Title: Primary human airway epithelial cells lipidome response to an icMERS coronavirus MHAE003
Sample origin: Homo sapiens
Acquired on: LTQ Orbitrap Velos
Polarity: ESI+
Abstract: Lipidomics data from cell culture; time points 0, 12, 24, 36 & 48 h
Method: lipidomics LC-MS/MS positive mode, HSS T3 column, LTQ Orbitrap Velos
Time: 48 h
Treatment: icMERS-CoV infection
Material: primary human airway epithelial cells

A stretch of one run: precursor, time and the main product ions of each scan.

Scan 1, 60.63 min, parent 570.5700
"m/e","int %"
"552.7180","37"
"551.7655","100"

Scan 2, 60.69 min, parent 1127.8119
"m/e","int %"
"1111.1432","100"
"1110.1603","41"
"1098.9718","41"
"1082.4050","21"
"1068.4897","15"
"1040.0898","40"
"1039.3970","32"
"1010.0732","36"
"977.5399","45"
"973.9120","37"
"956.8116","28"
"879.6193","15"
"872.5604","22"
"863.8799","16"
"855.0752","19"
"845.9662","18"
"772.5861","20"
"765.9072","18"
"701.5352","25"
"633.9060","30"
"603.5581","20"
"569.0477","20"
"567.6598","36"
"566.6978","31"
"523.5768","32"
"499.4761","21"
"445.5178","21"
"270.2064","28"

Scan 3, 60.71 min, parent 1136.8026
"m/e","int %"
"1119.1505","42"
"1017.9823","12"
"973.2628","8"
"957.1201","20"
"948.5497","24"
"924.3110","9"
"811.4851","10"
"753.6788","10"
"748.1929","14"
"745.0442","8"
"711.2454","9"
"674.6918","14"
"664.3935","19"
"662.5742","10"
"650.9872","100"
"642.1515","11"
"633.0037","64"
"617.8420","25"
"560.4865","15"
"559.8367","12"
"531.3589","10"
"512.5487","8"
"477.1877","13"
"439.2195","16"
"377.1882","8"
"371.0188","8"
"300.7571","8"
"286.8654","14"

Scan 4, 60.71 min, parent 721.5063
"m/e","int %"
"705.0144","8"
"703.9081","13"
"702.9075","14"
"691.9990","2"
"678.6459","3"
"677.0326","6"
"676.0006","6"
"666.6447","3"
"664.6272","3"
"663.6104","6"
"661.0214","3"
"659.2435","3"
"657.8667","2"
"580.8792","9"
"579.8760","11"
"435.6519","3"
"371.2407","20"
"185.1828","7"
"184.1749","100"

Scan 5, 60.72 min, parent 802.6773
"m/e","int %"
"784.9945","6"
"760.5731","2"
"759.7589","58"
"679.7888","6"
"661.8182","12"
"640.8529","100"
"412.4825","3"
"184.1788","22"

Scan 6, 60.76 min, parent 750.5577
"m/e","int %"
"734.2880","5"
"733.5824","17"
"732.8129","23"
"731.9185","19"
"715.3486","6"
"707.7371","67"
"705.9259","10"
"691.9355","6"
"687.9509","6"
"677.7936","6"
"665.6466","12"
"663.7495","100"
"649.9486","19"
"638.7100","6"
"627.7482","8"
"627.1404","15"
"611.7478","5"
"609.8081","20"
"575.9218","6"
"565.7863","11"
"558.7109","7"
"535.6642","6"
"506.3603","7"
"479.5721","6"
"439.4809","8"
"413.4336","6"
"390.4419","16"
"184.2176","6"

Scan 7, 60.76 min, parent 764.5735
"m/e","int %"
"748.7968","2"
"747.8622","5"
"747.0334","13"
"746.0470","10"
"730.0840","3"
"721.7981","24"
"719.0938","2"
"706.9797","6"
"706.1211","3"
"705.0002","4"
"704.0770","4"
"701.8630","4"
"677.9087","3"
"666.7990","4"
"665.7755","100"
"664.6956","36"
"663.6460","27"
"641.7806","2"
"639.9084","3"
"635.7316","3"
"623.8671","10"
"590.9438","2"
"580.8785","3"
"579.7634","35"
"578.9250","6"
"577.7978","4"
"185.0402","15"
"184.1351","24"

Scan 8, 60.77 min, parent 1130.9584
"m/e","int %"
"1112.9993","20"
"1032.9288","10"
"1018.9886","38"
"1007.2864","9"
"985.1061","11"
"969.0178","70"
"958.1426","8"
"906.2571","9"
"806.8632","25"
"731.4041","17"
"660.7346","7"
"654.7892","10"
"644.8884","100"
"630.9641","15"
"628.6847","23"
"627.6611","14"
"626.8268","84"
"614.8193","13"
"588.2330","8"
"583.5024","10"
"578.6770","10"
"546.5956","7"
"505.3954","8"
"500.5516","16"
"498.5344","25"
"468.4183","7"
"457.0934","8"
"264.8468","8"

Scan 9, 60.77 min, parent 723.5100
"m/e","int %"
"707.4805","6"
"706.6711","50"
"705.9163","94"
"704.9424","59"
"692.8234","12"
"678.6970","91"
"677.7533","52"
"677.0353","15"
"667.7163","42"
"667.0691","10"
"666.0139","15"
"664.6996","100"
"663.7328","15"
"625.7689","7"
"622.7186","49"
"621.6782","29"
"608.7107","7"
"606.9225","9"
"599.6984","8"
"599.0336","6"
"594.3414","8"
"582.3251","7"
"471.8757","6"
"466.9406","6"
"349.6689","8"
"340.3362","10"
"185.2387","12"
"184.1167","37"

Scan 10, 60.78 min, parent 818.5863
"m/e","int %"
"789.6230","3"
"706.7181","2"
"695.2962","2"
"599.4789","3"
"496.4651","2"
"443.3656","2"
"373.2441","5"
"297.7079","2"
"273.1072","2"
"263.9964","2"
"259.1763","2"
"187.0827","4"
"186.0780","18"
"185.0771","24"
"184.0735","100"
"156.1383","22"
"146.9816","4"
"142.1229","3"
"133.1021","2"
"125.0001","6"
"95.0862","3"
"93.0298","2"

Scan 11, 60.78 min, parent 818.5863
"m/e","int %"
"800.9755","4"
"799.9896","2"
"775.7656","4"
"759.8519","8"
"677.8698","5"
"663.6560","33"
"633.8226","100"
"632.8771","5"
"631.8057","3"
"184.1557","3"

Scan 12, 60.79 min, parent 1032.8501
"m/e","int %"
"1016.1582","42"
"1015.1194","100"
"1001.1644","32"
"997.8727","11"
"997.2028","19"
"976.8890","20"
"975.9072","12"
"973.2498","21"
"957.0859","49"
"955.8883","17"
"921.0459","12"
"876.6454","12"
"846.9941","10"
"791.9988","18"
"786.3849","18"
"737.0072","14"
"734.9987","14"
"725.9220","12"
"723.8356","11"
"694.8689","11"
"667.3579","15"
"632.9981","11"
"565.8433","65"
"564.8075","37"
"456.5249","11"
"446.4524","14"
"406.4256","12"
"396.2730","10"

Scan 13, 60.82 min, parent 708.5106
"m/e","int %"
"690.6571","3"
"663.4532","90"
"655.5017","2"
"607.3907","100"
"551.3279","56"
"495.2657","14"
"327.7224","2"
"186.0784","2"
"185.0770","7"
"184.0732","30"
"106.9128","2"

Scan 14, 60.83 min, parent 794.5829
"m/e","int %"
"777.9490","3"
"777.0327","16"
"776.3605","2"
"759.2943","3"
"751.7675","100"
"751.1111","4"
"738.8209","3"
"737.0546","5"
"735.7683","79"
"734.8126","13"
"725.9135","2"
"707.8533","6"
"671.8003","3"
"670.8962","11"
"653.7869","78"
"639.8145","12"
"632.8914","11"
"631.9073","3"
"625.9940","2"
"614.9017","4"
"609.7505","7"
"609.0249","5"
"607.7767","5"
"589.8409","2"
"524.7115","3"
"510.5175","4"
"478.8750","2"
"184.1838","10"

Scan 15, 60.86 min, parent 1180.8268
"m/e","int %"
"1164.0206","10"
"1163.1239","54"
"1159.3275","11"
"1118.7406","8"
"1070.3934","11"
"1069.1448","13"
"1043.0304","9"
"1019.1169","44"
"1007.9196","7"
"947.0743","7"
"945.4153","8"
"909.7173","7"
"897.1855","22"
"883.1385","17"
"857.0214","41"
"846.7520","5"
"822.9364","7"
"805.7363","20"
"757.6752","6"
"694.8484","100"
"692.9164","6"
"652.9803","19"
"611.9458","8"
"595.0298","12"
"584.7766","22"
"480.7670","6"
"344.8727","6"
"309.2704","26"

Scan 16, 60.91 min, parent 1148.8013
"m/e","int %"
"1131.3539","100"
"1121.1278","20"
"1117.2183","18"
"1113.6014","12"
"1089.1539","28"
"1077.9619","26"
"1060.8002","41"
"1037.4658","11"
"1008.9415","16"
"1008.2358","21"
"987.1891","67"
"959.2914","19"
"943.0948","14"
"925.0414","19"
"856.0287","27"
"831.3661","25"
"777.5442","16"
"730.7145","15"
"702.5375","17"
"663.2855","57"
"661.9739","22"
"615.7682","19"
"613.8013","19"
"588.6039","30"
"521.3184","13"
"382.4503","15"
"323.2883","11"
"272.2772","23"

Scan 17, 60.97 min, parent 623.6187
"m/e","int %"
"606.7443","16"
"605.8265","74"
"604.8434","47"
"588.8707","2"
"586.8396","3"
"568.5303","4"
"567.5015","87"
"565.7072","100"
"563.8764","5"
"511.5110","7"
"301.3491","8"

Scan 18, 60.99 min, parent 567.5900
"m/e","int %"
"567.5908","45"
"548.5771","3"
"328.3407","2"
"311.3141","8"
"310.3103","8"
"300.3299","3"
"296.3313","4"
"295.3001","3"
"283.2829","6"
"282.2798","6"
"268.2722","19"
"267.2686","100"

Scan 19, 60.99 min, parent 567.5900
"m/e","int %"
"549.8121","38"
"548.8193","100"
"269.3165","6"

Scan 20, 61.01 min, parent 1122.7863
"m/e","int %"
"1106.0072","66"
"1105.3137","100"
"1045.3845","19"
"1011.2614","74"
"1010.2687","23"
"961.2070","42"
"960.3309","69"
"918.3684","44"
"892.9484","26"
"882.3130","25"
"849.2845","27"
"825.7202","24"
"787.1046","33"
"754.8038","18"
"736.6870","38"
"683.7571","35"
"652.9104","27"
"639.0256","49"
"636.7264","74"
"635.8275","57"
"634.8256","32"
"590.6257","19"
"467.7595","41"
"444.1674","49"
"404.3634","23"
"313.3169","42"
"275.2968","19"
"236.9975","20"

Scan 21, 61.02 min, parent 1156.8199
"m/e","int %"
"1139.4048","85"
"1125.1042","9"
"1122.2531","17"
"1121.1490","24"
"1061.1591","10"
"1045.2329","17"
"995.1299","100"
"994.1528","15"
"923.9559","9"
"851.3657","10"
"833.2001","22"
"828.9109","21"
"796.6895","11"
"786.6318","14"
"723.0159","18"
"670.8480","14"
"670.0297","27"
"652.9080","13"
"570.6678","12"
"564.5756","11"
"529.6519","13"
"524.7754","11"
"501.5521","26"
"498.6694","22"
"493.4891","15"
"426.7603","13"
"414.9577","16"
"335.6509","16"

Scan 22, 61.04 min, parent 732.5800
"m/e","int %"
"714.8264","26"
"713.8405","48"
"418.4739","3"
"394.4843","8"
"393.4769","30"
"390.4605","4"
"369.4452","10"
"366.4373","23"
"364.4451","100"
"184.8693","2"
"184.1222","16"

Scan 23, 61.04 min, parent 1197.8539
"m/e","int %"
"1182.2863","29"
"1181.2871","100"
"1167.0289","27"
"1163.3514","18"
"1156.0405","21"
"1139.3472","20"
"1105.7133","25"
"1087.4709","32"
"1056.8756","18"
"1037.0153","84"
"1007.1455","27"
"936.1323","23"
"917.0940","21"
"873.5144","19"
"808.6813","49"
"789.9576","22"
"781.9197","40"
"752.7162","22"
"716.3934","20"
"665.4537","26"
"659.8121","20"
"646.9501","22"
"631.7154","22"
"614.8104","76"
"604.8262","29"
"600.6331","20"
"569.4636","19"
"471.4057","19"

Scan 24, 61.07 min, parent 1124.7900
"m/e","int %"
"1107.3218","90"
"1093.1123","62"
"1079.7225","25"
"1078.1003","37"
"1065.5741","21"
"1063.0902","65"
"1013.2810","33"
"997.1512","17"
"933.8383","16"
"918.5938","19"
"858.9447","25"
"858.0964","15"
"857.2816","27"
"814.5192","24"
"771.1390","36"
"657.7101","43"
"649.3357","19"
"642.6556","20"
"636.7817","15"
"564.6282","16"
"538.6605","20"
"522.7518","100"
"516.0087","18"
"498.6750","15"
"496.4873","18"
"409.9260","26"
"368.6778","19"
"237.9634","15"

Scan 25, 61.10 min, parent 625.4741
"m/e","int %"
"625.4747","24"
"569.4120","100"
"513.3495","32"
"457.2863","3"

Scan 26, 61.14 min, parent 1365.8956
"m/e","int %"
"1347.7620","100"
"1332.5869","42"
"1273.6031","56"
"1232.8232","18"
"1223.0479","23"
"1167.3348","53"
"1160.1498","27"
"1159.3535","27"
"1148.1497","25"
"1147.3846","20"
"1145.3551","86"
"1137.3826","18"
"1121.0613","20"
"1116.9851","21"
"1107.2227","21"
"1064.5792","25"
"1028.9143","20"
"1001.0685","52"
"999.8130","28"
"806.9495","19"
"767.9690","20"
"688.5466","22"
"659.0682","23"
"614.7946","18"
"572.8224","20"
"559.3450","20"
"501.1122","18"
"368.9185","28"

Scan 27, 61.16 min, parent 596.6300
"m/e","int %"
"579.8499","14"
"578.8806","100"
"577.8557","12"
"560.8813","7"
"550.8495","23"

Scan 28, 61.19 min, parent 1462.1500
"m/e","int %"
"1444.1558","3"
"1301.8917","3"
"983.1338","25"
"982.2831","20"
"981.3066","9"
"980.5927","4"
"955.2299","13"
"954.0314","7"
"953.0514","3"
"733.5353","3"
"732.8165","59"
"731.7912","100"
"730.7583","65"
"714.8510","8"
"712.8541","4"
"591.7719","5"
"590.7390","17"
"589.8552","12"
"462.5178","3"
"393.4544","20"
"392.4250","31"
"390.4823","3"
"364.4314","11"
"341.4062","2"

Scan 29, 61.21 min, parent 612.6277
"m/e","int %"
"595.7253","3"
"594.8104","100"
"593.9102","3"
"578.8674","6"
"576.7947","5"
"566.7759","9"
"556.6745","3"
"552.7925","10"
"550.8550","3"
"538.7571","7"
"536.7608","2"
"524.7189","6"
"510.7404","7"
"506.7309","2"
"496.6913","9"
"482.6753","7"
"466.7303","2"
"464.7097","4"
"366.6627","3"
"357.2333","2"
"355.4410","2"

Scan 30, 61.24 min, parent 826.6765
"m/e","int %"
"809.7406","3"
"808.9618","22"
"808.2130","3"
"791.7345","3"
"770.8090","2"
"768.9319","4"
"767.7926","12"
"766.9757","3"
"750.8959","6"
"714.9960","4"
"686.8075","4"
"685.8344","100"
"684.8699","13"
"683.8120","6"
"657.9021","3"
"615.8401","3"
"186.1408","2"
"185.0742","6"
"184.1628","43"

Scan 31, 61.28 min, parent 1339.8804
"m/e","int %"
"1335.8397","19"
"1322.1530","100"
"1280.6486","34"
"1279.5681","53"
"1224.4929","16"
"1205.5074","19"
"1160.3298","37"
"1137.2427","18"
"1117.3854","25"
"1100.8910","15"
"1099.3015","34"
"1058.1462","63"
"1047.5580","14"
"1041.8229","20"
"973.1033","16"
"811.3840","14"
"794.8301","31"
"792.7212","19"
"773.0123","70"
"771.3730","24"
"744.7157","16"
"699.7250","18"
"689.0526","23"
"660.0233","17"
"650.7733","25"
"641.8961","20"
"611.5466","20"
"465.6932","19"

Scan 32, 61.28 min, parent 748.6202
"m/e","int %"
"730.9434","4"
"607.7919","11"
"606.8132","2"
"184.1163","100"

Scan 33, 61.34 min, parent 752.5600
"m/e","int %"
"752.5557","25"
"709.5149","100"
"629.5460","3"
"611.5370","19"
"589.5561","26"
"445.2687","3"
"441.2379","15"
"414.2748","5"
"363.2899","4"
"307.2999","17"
"289.2890","2"
"279.2682","2"
"265.2528","3"
"184.0733","3"
"164.0084","68"
"149.1325","2"
"145.9978","8"
"135.1170","4"
"121.1014","4"
"120.9662","26"
"109.1014","3"
"97.1014","3"
"97.0649","3"
"95.0857","4"

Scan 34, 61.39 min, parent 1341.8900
"m/e","int %"
"1324.2953","16"
"1313.4520","25"
"1290.0408","28"
"1281.4669","15"
"1256.5027","13"
"1220.2332","23"
"1055.8622","19"
"1053.0548","9"
"1051.2148","11"
"1017.3778","11"
"987.7063","13"
"973.0106","15"
"940.2405","29"
"904.1140","9"
"858.0023","18"
"797.9900","9"
"774.9374","86"
"773.9075","100"
"772.8668","49"
"761.0083","16"
"748.8241","47"
"738.6902","10"
"705.7777","16"
"689.9470","26"
"640.0385","15"
"569.8489","13"
"512.0454","12"
"323.7305","8"

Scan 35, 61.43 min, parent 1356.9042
"m/e","int %"
"1348.3008","6"
"1338.8982","15"
"1321.9060","7"
"1301.4701","11"
"1296.5691","20"
"1215.1500","7"
"1199.4045","12"
"1105.6313","14"
"1062.5209","8"
"995.9594","12"
"992.3712","14"
"919.2200","7"
"884.8748","7"
"812.1128","8"
"796.9286","8"
"789.8740","40"
"788.8073","100"
"774.2205","10"
"772.8987","11"
"761.9852","18"
"760.8246","17"
"759.5219","5"
"750.5883","8"
"745.8505","18"
"744.7894","10"
"683.7830","5"
"568.9360","7"
"344.4239","9"

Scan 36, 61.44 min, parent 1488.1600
"m/e","int %"
"1347.6400","4"
"1246.4205","4"
"1009.1243","25"
"1007.8466","30"
"981.0924","16"
"980.2900","8"
"979.0564","5"
"758.8649","40"
"757.7979","100"
"756.7616","59"
"755.7629","7"
"739.9813","5"
"732.8479","37"
"731.9469","46"
"730.7600","39"
"712.7327","3"
"711.9302","6"
"664.7300","4"
"617.8703","8"
"615.8107","6"
"591.7835","13"
"590.9485","7"
"418.4942","14"
"394.3994","12"
"393.4284","23"
"391.4821","17"
"390.4531","37"
"339.3127","6"

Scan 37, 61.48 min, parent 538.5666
"m/e","int %"
"520.5441","28"
"508.5459","15"
"490.5356","2"
"417.0381","3"
"323.3304","6"
"310.3089","5"
"301.0580","5"
"300.3261","3"
"299.0611","5"
"298.3089","3"
"283.0467","3"
"282.3177","2"
"282.2817","2"
"281.0508","2"
"272.2933","2"
"270.2788","2"
"268.3010","3"
"267.2681","96"
"243.1764","2"
"239.2369","100"
"183.1744","8"
"149.0450","4"
"123.1167","3"
"109.1013","4"
"97.1012","4"
"95.0855","4"

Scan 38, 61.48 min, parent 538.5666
"m/e","int %"
"521.7017","15"
"520.8796","100"
"519.8741","3"
"510.7066","2"
"508.7527","9"
"505.3585","9"
"503.6713","17"
"492.8078","3"
"490.7982","2"
"485.7209","2"
"480.7522","7"
"478.6567","2"
"283.1412","3"
"282.3493","5"
"281.1536","2"
"267.3318","57"
"240.1688","3"
"239.2994","36"

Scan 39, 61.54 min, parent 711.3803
"m/e","int %"
"695.0070","4"
"694.2498","100"
"692.8855","38"
"666.8208","5"
"665.7654","5"
"655.7236","6"
"654.7845","4"
"653.9745","2"
"652.8583","3"
"613.7767","4"
"612.7904","6"
"591.9926","4"
"590.8763","6"
"586.8896","4"
"578.7239","2"
"577.7567","5"
"565.8231","2"
"442.4841","2"
"441.4655","2"
"370.6533","6"
"340.1258","29"

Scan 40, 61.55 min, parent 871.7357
"m/e","int %"
"855.0393","2"
"854.0924","15"
"853.0768","4"
"839.9990","4"
"814.0073","4"
"813.0525","6"
"812.0039","3"
"759.8439","3"
"758.8894","4"
"687.8192","3"
"686.8682","100"
"686.0328","8"

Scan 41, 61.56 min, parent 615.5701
"m/e","int %"
"598.6962","7"
"597.8246","100"
"596.8708","76"
"585.8383","3"
"580.9437","4"
"579.9175","8"
"573.8528","3"
"569.8184","3"
"568.8682","4"
"559.6616","10"
"557.7804","9"
"554.9392","3"
"541.7766","3"
"503.7351","4"
"502.6806","3"
"489.7859","3"
"485.7653","2"
"484.7759","7"
"483.0890","2"
"475.6884","3"
"470.7751","8"
"469.7613","5"
"455.7472","2"
"454.8062","3"
"440.7236","3"
"399.6772","3"
"358.3550","3"
"287.9267","3"

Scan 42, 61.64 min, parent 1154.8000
"m/e","int %"
"1149.2843","16"
"1137.1487","25"
"1106.5931","21"
"1011.0778","12"
"998.7393","61"
"996.1819","15"
"937.4333","13"
"865.0477","20"
"852.7972","23"
"831.1189","45"
"820.6942","11"
"778.9834","15"
"772.5519","12"
"769.7911","61"
"750.8679","23"
"748.2892","17"
"719.6147","13"
"699.6893","12"
"692.7773","25"
"668.9370","100"
"657.3510","12"
"600.6516","13"
"539.5923","63"
"533.3810","38"
"509.7000","21"
"493.4230","44"
"415.9843","14"
"398.9722","12"

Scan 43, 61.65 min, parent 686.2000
"m/e","int %"
"477.0014","10"
"431.0868","93"
"430.0892","45"
"429.0889","52"
"402.9831","11"
"361.0260","100"
"360.0290","60"
"359.0286","99"
"357.0677","72"
"356.0706","48"
"355.0699","74"
"343.0161","37"
"342.0184","24"
"341.0177","41"
"301.0588","12"
"300.0632","11"
"299.0616","21"
"285.0097","21"
"281.0508","14"
"239.0946","35"
"227.0390","12"
"226.0430","11"
"225.0430","41"
"223.0782","14"
"222.0847","14"
"221.0843","53"
"167.0554","16"
"149.0448","42"

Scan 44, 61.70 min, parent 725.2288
"m/e","int %"
"708.7018","13"
"707.9432","100"
"706.8901","90"
"693.6227","11"
"691.0203","12"
"689.8982","24"
"682.7369","39"
"681.6217","75"
"669.6909","98"
"668.8110","31"
"666.8521","21"
"664.9979","11"
"661.7416","14"
"654.6703","8"
"627.6817","16"
"623.6391","9"
"621.9572","9"
"613.5660","19"
"601.8103","13"
"589.6883","11"
"579.9479","10"
"570.0947","8"
"467.5263","8"
"451.4945","10"
"442.4354","10"
"391.4607","11"
"370.7124","10"
"364.3862","33"

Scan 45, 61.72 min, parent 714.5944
"m/e","int %"
"697.9110","17"
"696.9208","100"
"695.9177","79"
"679.8239","9"
"678.9388","21"
"677.9513","65"
"669.8049","10"
"667.8831","11"
"658.7487","8"
"657.7433","13"
"656.7734","15"
"655.8115","11"
"654.8475","9"
"654.0800","9"
"639.9603","7"
"627.7316","33"
"624.1707","7"
"602.6757","6"
"597.8311","76"
"596.9386","83"
"573.8417","7"
"569.8091","7"
"568.9650","6"
"559.7460","7"
"551.7524","12"
"524.1179","6"
"431.5227","7"
"283.3345","21"

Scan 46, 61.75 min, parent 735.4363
"m/e","int %"
"718.4099","43"
"717.0842","9"
"690.6869","9"
"689.6565","11"
"675.6449","2"
"637.7433","5"
"615.8076","2"
"594.7623","4"
"593.7456","19"
"592.7584","4"
"396.4564","2"
"394.4489","2"
"379.4602","100"
"361.4394","33"
"322.0931","24"
"185.0227","3"
"184.0819","24"

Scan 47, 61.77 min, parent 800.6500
"m/e","int %"
"782.9329","7"
"782.2391","3"
"659.7952","44"
"658.8773","6"
"657.8667","2"
"185.1895","3"
"184.1534","100"

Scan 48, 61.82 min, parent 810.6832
"m/e","int %"
"751.5826","39"
"750.5749","2"
"627.5890","100"
"626.5845","15"
"605.5469","9"
"603.5376","4"
"587.5938","3"
"264.2687","11"
"252.2681","2"
"207.9979","11"
"184.0733","81"
"146.9817","39"

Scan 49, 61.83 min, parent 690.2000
"m/e","int %"
"673.0098","9"
"671.9315","7"
"657.6685","2"
"635.2999","4"
"634.6054","72"
"633.6064","100"
"577.5981","3"
"499.5698","2"
"435.1760","28"
"434.2150","36"
"433.2115","67"
"432.1985","32"
"431.2153","27"
"430.2170","6"
"429.3022","2"
"361.1877","3"
"360.1713","3"
"359.1998","10"
"358.1497","7"
"357.2057","8"
"356.2356","3"
"346.2028","2"
"345.1959","7"
"344.1784","6"
"343.1440","7"

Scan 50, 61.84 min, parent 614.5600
"m/e","int %"
"597.7416","13"
"596.7872","49"
"595.8102","100"
"580.9202","4"
"579.7523","18"
"577.8233","4"
"568.8603","3"
"567.7866","3"
"553.8203","3"
"525.8083","3"
"511.7045","2"
"502.6709","3"
"497.7616","3"
"483.6511","8"
"470.7305","5"
"468.6606","6"
"455.6718","2"
"440.6701","4"
"439.5345","2"
"357.3042","4"
"341.3908","6"
"340.4140","5"
"339.4070","2"
"314.3793","3"
"313.3436","4"
"297.3707","2"
"265.3208","3"
"264.3243","6"

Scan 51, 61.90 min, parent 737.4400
"m/e","int %"
"720.7312","100"
"719.8236","41"
"718.9086","21"
"702.7372","8"
"692.9065","7"
"692.0583","9"
"681.8394","16"
"679.6881","7"
"677.7971","8"
"677.0807","7"
"639.8927","8"
"638.8392","11"
"616.8593","7"
"613.8500","29"
"612.7017","8"
"605.0077","6"
"597.0939","7"
"595.3456","5"
"591.7868","12"
"581.8854","5"
"552.7806","5"
"551.7561","7"
"536.6753","4"
"437.4438","5"
"380.4339","38"
"324.1929","15"
"322.2032","16"
"183.9994","6"
